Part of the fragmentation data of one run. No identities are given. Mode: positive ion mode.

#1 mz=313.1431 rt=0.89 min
65.0428 (2), 91.0544 (81), 121.0278 (3), 149.0226 (100), 177.1614 (2), 205.0839 (33), 239.0720 (7), 263.1800 (3), 281.2103 (2), 295.2230 (2), 295.2328 (3), 313.1449 (44)

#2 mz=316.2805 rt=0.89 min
69.0690 (3), 81.0701 (3), 83.0852 (3), 95.0857 (4), 102.0921 (3), 109.1013 (3), 120.1031 (4), 121.1009 (3), 123.1170 (3), 147.1163 (3), 203.1782 (4), 212.2353 (4), 221.1909 (5), 231.1792 (3), 235.2400 (3), 239.2004 (3), 245.2273 (7), 249.1839 (18), 253.2520 (3), 256.9649 (3), 263.2369 (11), 267.1944 (22), 272.2950 (4), 281.2112 (4), 281.2456 (100), 298.2791 (3), 299.2208 (17), 299.2583 (35)

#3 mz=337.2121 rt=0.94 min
59.0628 (80), 152.0982 (2), 201.0464 (4), 216.9427 (2), 216.9533 (2), 254.1452 (2), 254.1569 (4), 274.2174 (2), 279.0955 (5), 319.2312 (7), 319.2592 (2), 320.2334 (9), 337.2162 (100)

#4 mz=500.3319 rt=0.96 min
88.1127 (35), 129.0518 (5), 230.2491 (3), 274.2727 (11), 275.2749 (4), 311.2588 (17), 359.2459 (6), 359.2643 (40), 396.2524 (1), 419.2198 (3), 433.3278 (4), 441.1057 (8), 447.3557 (7), 451.3214 (11), 465.2700 (6), 483.2768 (4), 483.3629 (11), 500.3311 (100)

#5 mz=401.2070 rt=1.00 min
59.0622 (42), 88.0776 (3), 88.1122 (95), 89.1153 (31), 128.9500 (3), 280.9219 (2), 296.9613 (8), 296.9734 (3), 312.2858 (2), 341.0959 (9), 341.1667 (4), 341.2619 (7), 366.2705 (3), 366.3029 (3), 366.3205 (8), 384.2131 (6), 384.2878 (10), 384.3708 (6), 401.2125 (100)

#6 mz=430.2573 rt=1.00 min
88.0793 (5), 88.1118 (95), 115.0752 (32), 151.0886 (9), 156.9878 (5), 181.1196 (5), 213.0523 (9), 307.2546 (5), 312.2151 (5), 313.1378 (22), 313.2160 (5), 333.2854 (11), 333.3037 (17), 345.2922 (4), 349.2270 (4), 349.2976 (12), 350.3311 (10), 363.2460 (8), 363.2939 (5), 372.2384 (24), 372.2877 (4), 377.2907 (4), 395.3289 (10), 412.3253 (6), 413.2328 (100), 413.2702 (7), 413.2982 (18), 430.2625 (84)

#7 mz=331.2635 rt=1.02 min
91.0549 (53), 92.0574 (29), 149.0230 (75), 150.0258 (53), 205.0861 (19), 206.0892 (32), 240.0731 (7), 264.2013 (3), 313.1473 (4), 314.1466 (100), 314.2388 (3), 331.2633 (16)

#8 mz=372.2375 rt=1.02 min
59.0622 (8), 60.0647 (1), 60.0866 (1), 88.1133 (2), 173.1029 (2), 264.1630 (14), 267.1247 (2), 268.2597 (1), 269.2608 (3), 278.1792 (2), 280.1932 (5), 282.2108 (9), 286.9311 (1), 291.2628 (1), 294.2142 (1), 295.2255 (2), 305.2040 (2), 310.2088 (11), 312.2204 (36), 319.2605 (7), 323.2207 (2), 337.2726 (5), 354.3449 (4), 355.1102 (8), 355.2011 (2), 355.2421 (4), 355.2865 (4), 372.2403 (100)

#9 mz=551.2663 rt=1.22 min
59.0626 (9), 119.0847 (1), 153.1373 (1), 272.2608 (2), 273.1251 (1), 273.2625 (1), 301.1404 (1), 400.1958 (1), 431.2503 (1), 491.1505 (1), 534.2593 (6), 542.8837 (1), 551.2693 (100)

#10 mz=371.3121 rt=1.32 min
59.0620 (100), 81.0689 (3), 88.1113 (9), 101.0589 (4), 123.1183 (8), 129.0527 (9), 243.0522 (3), 268.9784 (16), 268.9984 (2), 269.1697 (5), 278.2093 (4), 294.2411 (3), 297.0879 (5), 298.2214 (4), 353.2675 (6), 353.3140 (12), 354.2453 (3), 354.2626 (8)

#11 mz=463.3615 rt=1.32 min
59.0626 (1), 88.1119 (15), 89.0619 (1), 133.0835 (1), 342.0179 (1), 376.2606 (1), 380.9583 (2), 381.2601 (1), 405.2314 (1), 422.3000 (1), 428.3078 (2), 445.3547 (1), 446.3314 (5), 446.3555 (2), 446.3725 (1), 454.8147 (1), 454.8345 (1), 463.3657 (100)

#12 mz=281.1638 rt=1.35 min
121.0261 (4), 122.0336 (3), 123.0337 (2), 149.0232 (55), 150.0243 (89), 151.0272 (100), 205.0883 (4), 206.0896 (6), 207.0919 (21), 253.2449 (3), 281.1658 (23)

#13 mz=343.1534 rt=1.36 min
59.0617 (8), 88.1134 (4), 95.0836 (3), 105.0337 (9), 127.0836 (4), 135.1177 (2), 163.0741 (31), 174.9918 (2), 251.0045 (4), 255.1256 (3), 256.1717 (10), 256.2621 (6), 279.1943 (4), 280.2687 (3), 282.9716 (7), 284.1500 (2), 293.2529 (6), 301.1401 (22), 302.1436 (100), 308.2708 (18), 325.2144 (2), 325.2661 (10), 326.2368 (2), 326.2813 (15), 326.2999 (4), 327.0110 (7), 327.0770 (13)

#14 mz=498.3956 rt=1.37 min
88.1130 (2), 89.0590 (4), 133.0843 (7), 177.1095 (3), 184.0716 (30), 185.0759 (16), 186.0795 (10), 243.2307 (5), 279.1557 (2), 287.2615 (2), 313.2701 (4), 327.1883 (2), 327.2075 (3), 372.9731 (9), 378.1306 (3), 385.3280 (1), 394.9317 (1), 403.0172 (2), 438.1022 (2), 438.1573 (2), 438.1849 (2), 445.3610 (2), 457.3216 (5), 463.3208 (2), 463.3694 (5), 480.3364 (8), 481.3767 (32), 498.3933 (100)

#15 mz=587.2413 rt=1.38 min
57.0715 (1), 59.0616 (12), 177.1160 (1), 184.0725 (2), 289.1672 (1), 301.1392 (1), 306.1799 (2), 308.1944 (2), 309.1303 (3), 309.1768 (1), 309.1938 (2), 309.2103 (1), 390.2345 (16), 391.2533 (5), 392.2520 (1), 449.3853 (2), 468.3127 (5), 483.0863 (2), 486.3086 (2), 502.0305 (2), 527.1343 (1), 543.2007 (2), 552.3907 (1), 570.3605 (3), 570.4155 (14), 587.2443 (100)

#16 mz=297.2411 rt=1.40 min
121.0299 (4), 122.0321 (3), 149.0231 (100), 150.0257 (94), 205.0864 (11), 206.0885 (25), 238.1581 (2), 261.2144 (2), 279.2292 (3), 280.1621 (41), 297.2385 (15)

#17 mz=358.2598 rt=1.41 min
115.0402 (7), 133.1007 (4), 147.1161 (3), 153.0575 (3), 165.0547 (5), 175.1123 (3), 179.1076 (9), 193.1224 (14), 197.0783 (3), 221.1153 (15), 249.1864 (10), 253.1419 (22), 256.9648 (20), 267.2428 (3), 277.1826 (6), 281.2094 (43), 291.2318 (7), 305.2889 (3), 309.2058 (100), 309.2464 (6), 323.2560 (5), 323.2839 (4), 341.0960 (53), 341.1691 (3), 341.2315 (3), 341.2657 (14), 341.3029 (4), 358.2608 (29)

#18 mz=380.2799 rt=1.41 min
60.0854 (5), 89.0608 (2), 102.0930 (3), 102.1277 (100), 111.0817 (3), 149.0323 (2), 195.1122 (2), 195.1224 (6), 205.0886 (5), 233.0462 (3), 233.0836 (4), 251.0470 (23), 251.0928 (3), 260.9536 (4), 338.9634 (7), 345.1861 (7), 363.1667 (3), 363.2005 (5), 363.2621 (4), 363.3110 (11), 380.2823 (34)

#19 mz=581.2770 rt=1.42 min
59.0637 (6), 185.1142 (2), 301.1373 (11), 301.1605 (2), 302.1449 (15), 303.1479 (4), 501.3610 (3), 501.3782 (13), 519.0156 (4), 581.2775 (100)

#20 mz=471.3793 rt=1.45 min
59.0622 (23), 69.0381 (4), 69.0484 (3), 113.0630 (11), 114.0653 (3), 193.1268 (7), 247.1311 (5), 248.1376 (14), 301.1380 (2), 307.1476 (8), 349.2018 (8), 351.1722 (4), 351.1960 (4), 367.2117 (2), 390.3493 (2), 411.3047 (4), 422.3192 (2), 453.2832 (5), 454.2348 (14), 471.3774 (100)

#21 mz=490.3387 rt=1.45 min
59.0641 (2), 88.1125 (45), 105.0672 (2), 111.0429 (1), 121.1071 (1), 135.0827 (1), 175.1479 (1), 179.1057 (1), 231.1139 (2), 386.1096 (1), 392.2556 (3), 393.3390 (2), 410.3615 (2), 423.3144 (2), 431.1676 (4), 431.2592 (5), 432.2488 (2), 441.3137 (3), 455.2401 (1), 455.3353 (8), 455.3726 (1), 458.3834 (1), 472.3094 (1), 473.2989 (3), 473.3603 (2), 490.3364 (100)

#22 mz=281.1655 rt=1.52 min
121.0260 (3), 122.0330 (4), 123.0328 (4), 149.0220 (62), 150.0256 (96), 151.0278 (100), 205.0828 (5), 206.0891 (9), 207.0901 (17), 263.1176 (2), 281.1651 (28)

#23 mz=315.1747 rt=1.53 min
59.0629 (10), 88.1136 (8), 91.0557 (24), 92.0570 (5), 97.0968 (3), 115.0555 (12), 117.0685 (100), 123.0812 (3), 149.0228 (6), 149.1336 (2), 150.0287 (9), 151.0268 (10), 172.0958 (4), 185.1241 (6), 189.1100 (2), 193.0956 (5), 195.1186 (4), 207.0926 (3), 224.2064 (3), 242.1960 (6), 280.2350 (10), 280.2744 (3), 297.2379 (14), 298.2434 (19), 298.2792 (11), 315.1754 (82)

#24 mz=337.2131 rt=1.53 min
59.0623 (100), 216.9489 (3), 279.0919 (6), 320.2035 (2), 320.2924 (2), 337.2145 (63)

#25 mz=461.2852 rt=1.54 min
59.0623 (51), 119.0275 (3), 297.1354 (6), 317.1766 (3), 320.2128 (6), 347.3024 (3), 347.3189 (7), 362.2718 (6), 364.3527 (2), 416.2108 (3), 444.3213 (13), 461.2807 (100)

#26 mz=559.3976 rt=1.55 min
59.0616 (10), 133.0884 (2), 281.2966 (6), 291.1656 (2), 292.1596 (3), 301.1523 (1), 412.3191 (2), 418.2967 (3), 499.1091 (1), 525.9006 (2), 542.4340 (2), 559.4031 (100)

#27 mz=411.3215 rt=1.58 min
59.0619 (21), 69.0473 (1), 88.1135 (2), 102.0906 (1), 102.1255 (2), 103.0870 (1), 123.1166 (1), 135.1211 (3), 147.1184 (1), 237.2218 (2), 261.0410 (1), 293.1788 (45), 305.1844 (3), 310.2164 (2), 327.0740 (1), 351.1339 (6), 351.1600 (3), 351.2147 (1), 351.2346 (4), 351.2737 (1), 352.2066 (6), 375.3270 (2), 379.2707 (3), 393.2970 (8), 394.2411 (11), 411.3202 (100)

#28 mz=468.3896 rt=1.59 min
59.0634 (1), 88.1084 (1), 89.0613 (5), 104.1121 (1), 133.0854 (4), 177.1129 (4), 184.0672 (1), 239.1520 (1), 279.1618 (1), 283.1757 (38), 313.2829 (1), 341.1975 (1), 341.2118 (2), 342.2075 (5), 383.1812 (1), 415.3157 (7), 433.2915 (1), 433.3321 (1), 451.3611 (21), 468.3844 (100)

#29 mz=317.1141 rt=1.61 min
55.0574 (3), 59.0623 (5), 69.0749 (2), 81.0682 (2), 95.0886 (4), 98.9822 (5), 102.0878 (2), 119.0878 (3), 121.0993 (2), 145.1061 (4), 196.9153 (11), 235.1997 (5), 235.2142 (1), 240.2353 (7), 256.9628 (30), 257.2241 (5), 264.2423 (1), 267.2299 (5), 268.2287 (1), 268.2426 (1), 282.2028 (3), 285.2332 (2), 299.1588 (7), 299.2571 (28), 300.1972 (12), 300.2162 (4), 300.2617 (18), 317.1120 (100)

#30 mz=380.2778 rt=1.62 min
60.0824 (6), 102.0906 (3), 102.1273 (100), 133.0864 (3), 149.0240 (6), 177.1223 (3), 195.1218 (8), 250.1005 (2), 251.0464 (31), 251.0978 (2), 279.1583 (2), 320.2620 (4), 338.9708 (4), 345.1928 (6), 362.1999 (2), 363.1597 (5), 363.1891 (8), 363.2874 (4), 363.3127 (12), 380.2807 (41)

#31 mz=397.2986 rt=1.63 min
121.0675 (3), 155.0830 (3), 157.0962 (4), 165.0936 (3), 183.1040 (5), 199.1417 (5), 207.1255 (3), 209.1270 (3), 235.1395 (3), 247.2028 (3), 266.9646 (3), 271.1550 (14), 275.1860 (6), 277.2054 (26), 295.1904 (7), 309.2527 (2), 323.2565 (3), 333.3192 (4), 337.1866 (3), 337.2227 (6), 361.2854 (7), 361.3111 (6), 369.3167 (10), 379.2763 (5), 379.3111 (10), 379.3320 (3), 379.3416 (3), 397.3014 (100)

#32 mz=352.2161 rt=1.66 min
59.0628 (5), 74.0973 (31), 95.0916 (2), 149.0189 (3), 153.0210 (3), 165.0244 (3), 170.9965 (10), 181.0514 (2), 185.0091 (11), 194.1163 (3), 195.0619 (3), 199.0263 (5), 213.0412 (3), 255.0984 (5), 293.1776 (100), 309.1262 (7), 311.1500 (38), 311.1906 (6), 317.2426 (3), 317.2753 (3), 335.2885 (9)

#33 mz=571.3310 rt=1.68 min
59.0603 (1), 97.0610 (1), 133.0856 (2), 185.0785 (1), 217.0511 (5), 261.0435 (10), 293.1541 (1), 293.1728 (6), 293.2077 (6), 301.1394 (7), 317.1810 (1), 429.9735 (2), 449.1357 (1), 451.1605 (4), 451.1745 (1), 460.0261 (2), 463.1616 (2), 503.2459 (1), 511.1049 (1), 511.1480 (3), 512.1169 (1), 513.2578 (2), 513.2791 (1), 513.2930 (2), 529.1917 (2), 553.3290 (3), 554.4296 (4), 571.3294 (100)

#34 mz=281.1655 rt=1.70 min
121.0286 (4), 122.0306 (3), 149.0222 (44), 150.0254 (83), 151.0269 (100), 205.0831 (5), 206.0879 (8), 207.0886 (18), 281.1653 (25)

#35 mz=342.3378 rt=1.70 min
283.2623 (67), 301.0732 (2), 301.1402 (100), 307.2602 (4), 325.2727 (4), 342.3331 (72)

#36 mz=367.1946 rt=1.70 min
88.1118 (83), 89.1157 (24), 145.0406 (2), 149.0226 (3), 205.0512 (2), 205.0906 (2), 219.0667 (2), 280.0983 (3), 284.1427 (2), 299.1948 (2), 301.1389 (3), 307.2128 (4), 308.1632 (7), 309.1697 (4), 321.2505 (3), 322.3070 (7), 325.1594 (2), 325.1925 (2), 335.2595 (3), 349.3009 (7), 367.1948 (100)

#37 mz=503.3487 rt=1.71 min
59.0622 (13), 88.1080 (1), 105.0684 (2), 119.0374 (1), 119.0497 (1), 119.0894 (3), 133.0680 (1), 239.1046 (3), 291.2275 (1), 293.1817 (1), 301.1429 (2), 323.2153 (1), 323.2299 (1), 362.2637 (1), 383.1959 (1), 406.3573 (1), 423.3860 (2), 443.2543 (2), 444.2816 (1), 445.2148 (1), 459.1687 (1), 460.2541 (2), 485.2755 (3), 485.3066 (1), 486.3207 (2), 503.3474 (100)

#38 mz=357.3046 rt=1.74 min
59.0611 (9), 79.0584 (2), 88.1138 (3), 137.0616 (2), 256.9579 (5), 283.2613 (2), 286.2657 (3), 296.2944 (100), 297.1734 (8), 297.2420 (3), 299.1929 (2), 307.2690 (5), 316.1801 (6), 316.2303 (3), 322.2860 (11), 339.2875 (9), 339.3295 (3), 340.2580 (4), 340.2937 (18), 340.3591 (2), 341.0915 (16)

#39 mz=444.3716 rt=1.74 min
59.0620 (42), 69.0714 (13), 88.1098 (16), 95.0861 (12), 121.1065 (19), 185.1172 (25), 253.1800 (11), 297.2435 (13), 343.1919 (53), 349.3108 (15), 359.2951 (12), 363.3020 (11), 377.3058 (100), 384.1723 (15), 384.2893 (18), 391.3049 (19), 391.3646 (16), 395.2771 (12), 395.3004 (19), 399.2403 (26), 409.2987 (21), 409.3273 (77), 409.3757 (17), 426.2982 (12), 426.3755 (14), 427.3090 (31), 427.3471 (34), 427.3841 (19)

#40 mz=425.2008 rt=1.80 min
57.0730 (1), 59.0620 (1), 89.0601 (3), 133.0849 (3), 155.0125 (1), 239.1479 (4), 240.1531 (3), 343.1929 (1), 365.1346 (1), 365.1843 (1), 375.2760 (1), 383.1849 (1), 389.3463 (1), 393.3082 (1), 407.3485 (1), 408.2612 (4), 408.3412 (35), 425.1996 (100)

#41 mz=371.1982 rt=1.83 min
59.0628 (75), 88.1108 (3), 111.0481 (3), 129.0528 (6), 150.1357 (3), 181.0813 (2), 209.0688 (5), 228.1251 (5), 312.2549 (3), 318.2796 (4), 322.2425 (3), 336.3042 (14), 353.2064 (4), 353.3032 (3), 354.1925 (3), 354.2611 (6), 354.3110 (8), 354.3339 (4), 356.2142 (5), 371.1997 (100)

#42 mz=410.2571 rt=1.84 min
57.0735 (2), 59.0646 (4), 88.1131 (3), 99.1228 (3), 102.9821 (9), 121.0001 (6), 132.1368 (13), 135.0099 (34), 149.0244 (6), 193.0145 (6), 207.0334 (20), 225.0391 (7), 289.1862 (10), 292.2596 (4), 309.1532 (4), 309.2111 (13), 309.2636 (2), 350.2114 (4), 352.2230 (5), 361.1942 (7), 392.0073 (4), 393.2156 (30), 393.2320 (35), 393.2521 (21), 393.2797 (6), 393.3060 (4), 393.3362 (15), 410.2588 (100)

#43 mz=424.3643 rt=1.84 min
89.0597 (7), 133.0854 (9), 155.0109 (7), 177.1103 (3), 239.1481 (21), 253.2514 (2), 257.2481 (3), 323.2244 (2), 407.2585 (21), 407.3344 (100), 424.3661 (72)

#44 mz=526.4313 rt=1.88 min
59.0654 (1), 89.0609 (6), 97.0650 (1), 104.1077 (1), 106.0558 (1), 132.1338 (2), 133.0861 (9), 177.1077 (3), 177.1211 (1), 221.1345 (3), 283.1872 (1), 299.2548 (2), 327.2000 (28), 341.1787 (2), 341.3034 (7), 341.3177 (2), 365.1021 (1), 421.2666 (4), 423.2258 (1), 441.3352 (2), 467.2249 (4), 508.3960 (3), 509.3172 (1), 509.3950 (16), 509.4244 (4), 526.4357 (100)

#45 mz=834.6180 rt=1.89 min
104.1054 (1), 133.0848 (2), 177.1143 (1), 184.0750 (1), 311.2585 (1), 395.3846 (1), 396.4046 (1), 451.2080 (1), 473.2620 (1), 506.1385 (1), 532.3355 (7), 532.3712 (1), 649.5088 (2), 649.5214 (1), 730.3928 (1), 816.4483 (1), 816.4705 (3), 816.5421 (1), 817.5801 (10), 834.6126 (100)

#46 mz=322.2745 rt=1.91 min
57.0709 (2), 69.0780 (1), 89.0611 (2), 104.9882 (2), 119.0879 (3), 121.0978 (2), 123.0847 (2), 129.0725 (1), 142.0065 (2), 149.0273 (6), 150.0247 (7), 151.0940 (6), 167.0356 (2), 175.1349 (2), 201.9750 (5), 239.1397 (4), 262.1595 (3), 262.9819 (9), 269.2084 (3), 280.1613 (2), 287.1427 (2), 287.2599 (2), 305.1497 (3), 305.2388 (2), 305.2540 (10), 305.2724 (12), 305.2952 (1), 322.2764 (100)

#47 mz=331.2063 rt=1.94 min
59.0675 (10), 91.0544 (68), 92.0572 (31), 98.9866 (17), 107.0841 (4), 119.0843 (9), 135.1223 (5), 149.0233 (88), 150.0267 (64), 176.9919 (8), 205.0865 (25), 206.0847 (16), 206.0945 (24), 221.2087 (5), 237.1228 (12), 238.1345 (6), 240.0747 (16), 257.2315 (5), 264.2458 (5), 313.1507 (13), 313.2584 (14), 313.2822 (5), 314.1229 (4), 314.1476 (100), 314.2690 (7), 314.2864 (6), 314.3207 (6), 316.1799 (25)

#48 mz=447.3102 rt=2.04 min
59.0606 (5), 95.0862 (3), 147.1142 (2), 149.0247 (4), 187.1545 (3), 207.2139 (10), 257.2260 (10), 303.2318 (100), 308.2527 (3), 321.2359 (3), 321.2464 (13), 327.2791 (3), 343.0099 (4), 373.2069 (6), 374.2986 (7), 374.3227 (3), 389.1771 (4), 406.3201 (3), 412.3079 (8), 429.3349 (6), 430.3547 (4), 447.3134 (81)

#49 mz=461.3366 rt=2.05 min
55.0617 (4), 59.0624 (100), 88.1163 (2), 123.1160 (5), 135.1236 (3), 176.9926 (3), 183.1612 (3), 369.2086 (14), 376.2148 (7), 400.2333 (5), 417.2450 (10), 418.2372 (54), 418.2667 (15), 426.3098 (5), 426.3230 (30), 444.2946 (13), 461.3320 (19)

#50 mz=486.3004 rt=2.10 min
59.0618 (1), 88.1126 (6), 176.9987 (2), 194.9986 (2), 293.1767 (1), 295.2187 (1), 352.2132 (1), 352.2376 (1), 363.2838 (1), 387.2864 (1), 391.3159 (1), 401.2700 (4), 419.3106 (1), 419.3485 (1), 425.2437 (4), 425.2726 (1), 426.2666 (1), 427.2363 (1), 433.3753 (2), 437.3450 (3), 443.2552 (40), 451.3723 (1), 451.3901 (1), 451.4137 (2), 469.3102 (2), 469.3394 (2), 469.3857 (4), 486.2969 (100)

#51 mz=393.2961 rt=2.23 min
59.0653 (1), 149.0226 (2), 150.0250 (2), 275.1814 (1), 302.1799 (2), 309.1594 (1), 309.1743 (1), 310.1722 (3), 311.1743 (10), 333.2068 (1), 335.1240 (2), 351.1981 (1), 352.1836 (1), 352.2161 (2), 361.2721 (1), 376.2600 (32), 393.2946 (100)

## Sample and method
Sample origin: Mus musculus
Material: macrophages
Treatment: adipocyte conditioned medium, BSA
Genotype: wild type
Method: QTOF positive mode
Data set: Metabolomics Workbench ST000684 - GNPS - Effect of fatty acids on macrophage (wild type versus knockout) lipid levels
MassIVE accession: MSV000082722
